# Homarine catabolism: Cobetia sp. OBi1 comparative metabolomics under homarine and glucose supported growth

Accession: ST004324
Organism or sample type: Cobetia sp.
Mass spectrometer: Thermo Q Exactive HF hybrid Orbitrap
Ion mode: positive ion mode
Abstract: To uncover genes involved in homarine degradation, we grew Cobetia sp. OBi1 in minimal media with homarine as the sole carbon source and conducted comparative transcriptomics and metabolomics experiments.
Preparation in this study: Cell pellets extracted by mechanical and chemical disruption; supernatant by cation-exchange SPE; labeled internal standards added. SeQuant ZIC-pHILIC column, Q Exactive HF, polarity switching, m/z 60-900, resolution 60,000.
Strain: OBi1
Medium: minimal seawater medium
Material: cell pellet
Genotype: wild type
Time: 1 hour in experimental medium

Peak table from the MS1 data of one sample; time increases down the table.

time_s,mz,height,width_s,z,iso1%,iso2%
769,131.053,2.3e4,5,-,-,-
769,155.054,2.0e4,10,-,-,-
769,82.014,2.0e4,8,-,-,-
769,93.058,1.9e4,8,-,-,-
769,160.037,1.2e4,6,-,-,-
769,137.046,1.1e4,21,-,-,-
769,85.048,7.9e3,8,-,-,-
769,126.103,7.6e3,5,-,-,-
769,85.040,7.3e3,54,-,-,-
771,413.165,7.5e4,12,-,-,-
771,204.134,1.1e4,17,-,-,-
771,435.147,9.3e3,11,-,-,-
771,222.014,9.1e3,13,-,-,-
771,144.102,9.1e3,54,-,-,-
773,68.050,8.9e3,15,-,-,-
773,117.139,7.7e3,16,-,-,-
773,219.048,7.6e3,4,-,-,-
775,310.113,6.4e4,9,-,-,-
775,141.051,6.4e4,62,-,-,-
775,680.110,5.5e4,10,-,-,-
775,332.095,3.5e4,11,-,-,-
775,522.073,2.3e4,14,-,-,-
775,550.064,1.9e4,15,-,-,-
775,351.014,9.5e3,11,-,-,-
775,71.050,7.6e3,18,-,-,-
776,120.056,3.1e4,15,-,-,-
776,149.014,3.1e4,135,-,-,-
776,106.066,2.1e4,11,-,-,-
776,236.073,1.9e4,17,-,-,-
776,163.033,1.4e4,91,-,-,-
776,324.077,1.4e4,53,-,-,-
776,120.081,1.2e4,35,-,-,-
776,202.180,9.8e3,216,-,-,-
776,255.027,9.7e3,7,-,-,-
776,150.091,9.3e3,62,-,-,-
777,273.037,9.2e4,16,-,-,-
777,528.082,6.5e4,11,-,-,-
777,237.016,6.2e4,11,-,-,-
777,259.148,5.9e4,54,1,15,-
777,158.154,4.5e4,61,-,-,-
777,96.056,4.4e4,15,-,-,-
777,697.137,3.4e4,7,-,-,-
777,270.106,3.2e4,12,-,-,-
777,140.995,2.3e4,10,-,-,-
777,391.007,2.2e4,14,-,-,-
777,276.108,2.2e4,11,-,-,-
777,85.051,1.8e4,13,-,-,-
777,113.046,1.4e4,27,-,-,-
777,290.146,1.2e4,10,-,-,-
777,140.107,1.0e4,241,-,-,-
777,128.143,9.9e3,25,-,-,-
777,97.051,7.8e3,13,-,-,-
778,117.114,9.6e4,4,-,-,-
778,180.044,7.3e4,59,-,-,-
778,161.092,7.2e4,4,-,-,-
778,61.048,7.1e4,4,-,-,-
778,100.087,5.9e4,4,-,-,-
778,139.052,5.2e4,4,-,-,-
778,112.087,5.0e4,5,-,-,-
778,308.074,4.4e4,11,-,-,-
778,182.078,4.1e4,4,-,-,-
778,171.076,3.9e4,4,-,-,-
778,269.035,3.6e4,72,-,-,-
778,102.067,3.5e4,4,-,-,-
778,382.130,3.3e4,66,-,-,-
778,155.087,3.1e4,5,-,-,-
778,702.092,3.0e4,7,-,-,-
778,118.123,2.8e4,282,-,-,-
778,335.012,2.8e4,12,-,-,-
778,291.048,2.3e4,26,-,-,-
778,79.990,2.2e4,6,-,-,-
778,227.060,2.2e4,8,-,-,-
778,144.066,2.0e4,20,-,-,-
778,178.123,1.9e4,100,-,-,-
778,210.059,1.9e4,9,-,-,-
778,528.106,1.8e4,8,-,-,-
778,226.054,1.7e4,7,-,-,-
778,681.113,1.7e4,9,-,-,-
778,226.180,1.7e4,11,-,-,-
778,474.894,1.6e4,25,-,-,-
778,73.085,1.6e4,12,-,-,-
778,259.006,1.6e4,18,-,-,-
778,171.084,1.5e4,155,-,-,-
778,115.050,1.5e4,42,-,-,-
778,391.961,1.5e4,30,-,-,-
778,161.096,1.4e4,141,-,-,-
778,412.990,1.4e4,26,-,-,-
778,216.096,1.3e4,44,-,-,-
778,232.141,1.2e4,10,-,-,-
778,139.039,1.2e4,8,-,-,-
778,170.100,1.1e4,10,-,-,-
778,108.056,1.1e4,15,-,-,-
778,191.018,1.0e4,74,-,-,-
778,323.057,1.0e4,7,-,-,-
778,139.087,1.0e4,8,-,-,-
778,82.066,9.9e3,35,-,-,-
778,108.069,9.8e3,12,-,-,-
778,290.064,9.6e3,6,-,-,-
778,132.077,9.5e3,44,-,-,-
778,348.140,9.4e3,11,-,-,-
778,310.045,8.9e3,31,-,-,-
780,143.101,8.8e3,21,-,-,-
781,429.016,2.4e4,55,-,-,-
781,303.048,1.0e4,19,-,-,-
781,299.943,9.8e3,33,-,-,-
781,279.159,8.1e3,14,-,-,-
781,112.112,7.3e3,26,-,-,-
782,162.009,8.2e4,158,-,-,-
782,313.101,5.4e4,10,1,13,-
782,252.940,1.6e4,48,-,-,-
782,180.109,1.5e4,52,-,-,-
782,168.946,1.4e4,35,-,-,-
782,138.066,1.3e4,38,-,-,-
782,234.918,1.3e4,50,-,-,-
783,456.027,2.2e4,58,-,-,-
783,106.972,1.8e4,80,-,-,-
783,151.035,1.4e4,130,-,-,-
783,335.083,1.1e4,7,-,-,-
783,140.021,9.7e3,38,-,-,-
783,458.025,8.4e3,40,-,-,-
783,156.138,7.6e3,26,-,-,-
783,473.265,7.5e3,12,-,-,-
783,156.102,7.5e3,26,-,-,-
785,179.035,1.0e4,103,-,-,-
785,469.938,8.3e3,28,-,-,-
785,240.918,8.2e3,30,-,-,-
785,432.238,7.4e3,11,-,-,-
786,589.045,6.7e4,12,1,20,-
786,611.027,3.1e4,13,-,-,-
786,633.008,8.8e3,9,-,-,-
787,291.130,5.9e4,11,1,14,-
787,405.010,5.8e4,12,1,11,-
787,247.185,4.1e4,25,-,-,-
787,120.972,2.0e4,83,-,-,-
787,422.036,1.9e4,12,-,-,-
787,426.992,9.6e3,9,-,-,-
788,214.971,1.4e4,36,-,-,-
788,188.128,7.4e3,14,-,-,-
789,186.944,1.4e4,36,-,-,-
789,156.981,1.3e4,34,-,-,-
790,427.095,7.2e4,13,1,17,-
790,62.982,6.3e4,56,-,-,-
790,198.007,1.9e4,35,-,-,-
790,242.907,1.1e4,35,-,-,-
790,143.049,1.1e4,58,-,-,-
790,123.081,1.1e4,70,-,-,-
790,527.158,1.0e4,18,-,-,-
790,199.015,9.4e3,29,-,-,-
792,220.925,4.6e4,28,-,-,-
792,164.007,3.6e4,117,-,-,-
792,78.956,2.6e4,86,-,-,-
792,282.101,2.5e4,23,-,-,-
792,522.203,2.4e4,17,-,-,-
792,449.078,2.1e4,11,-,-,-
792,276.921,1.1e4,24,-,-,-
792,142.052,7.9e3,44,-,-,-
792,236.899,7.4e3,17,-,-,-
793,134.045,3.2e4,11,-,-,-
793,242.997,1.0e4,9,-,-,-
794,177.051,4.2e4,10,-,-,-
795,221.014,3.9e4,10,-,-,-
795,104.107,2.9e4,123,-,-,-
795,298.902,1.4e4,44,-,-,-
797,124.041,3.2e4,44,-,-,-
797,203.007,1.9e4,50,-,-,-
797,142.939,7.9e3,22,-,-,-
798,391.032,5.6e4,13,-,-,-
798,122.006,3.4e4,84,-,-,-
798,157.042,3.1e4,17,-,-,-
798,386.047,2.7e4,12,-,-,-
798,164.930,2.6e4,31,-,-,-
798,254.939,1.2e4,70,-,-,-
798,413.014,1.2e4,13,-,-,-
798,181.015,8.3e3,26,-,-,-
798,318.112,7.9e3,35,-,-,-
798,111.081,7.6e3,18,-,-,-
799,364.065,8.9e4,14,1,9,-
799,142.948,6.0e4,43,-,-,-
799,152.057,1.5e4,15,-,-,-
799,447.028,1.4e4,14,-,-,-
799,148.112,8.3e3,21,-,-,-
800,368.054,1.2e4,13,-,-,-
800,71.050,7.3e3,11,-,-,-
801,469.010,1.5e4,13,-,-,-
802,243.073,2.0e4,10,-,-,-
802,431.014,1.1e4,85,-,-,-
802,302.993,9.8e3,9,-,-,-
802,109.101,9.5e3,67,-,-,-
802,320.975,7.6e3,13,-,-,-
803,305.001,4.2e4,16,-,-,-
803,189.020,1.7e4,104,-,-,-
804,243.027,5.8e4,15,-,-,-
804,140.011,4.2e4,15,-,-,-
804,360.996,4.0e4,17,-,-,-
804,306.095,1.3e4,14,-,-,-
804,195.988,8.5e3,4,-,-,-
805,217.970,2.2e4,11,-,-,-
805,339.014,1.7e4,15,-,-,-
805,165.071,1.6e4,60,-,-,-
805,382.978,1.5e4,19,-,-,-
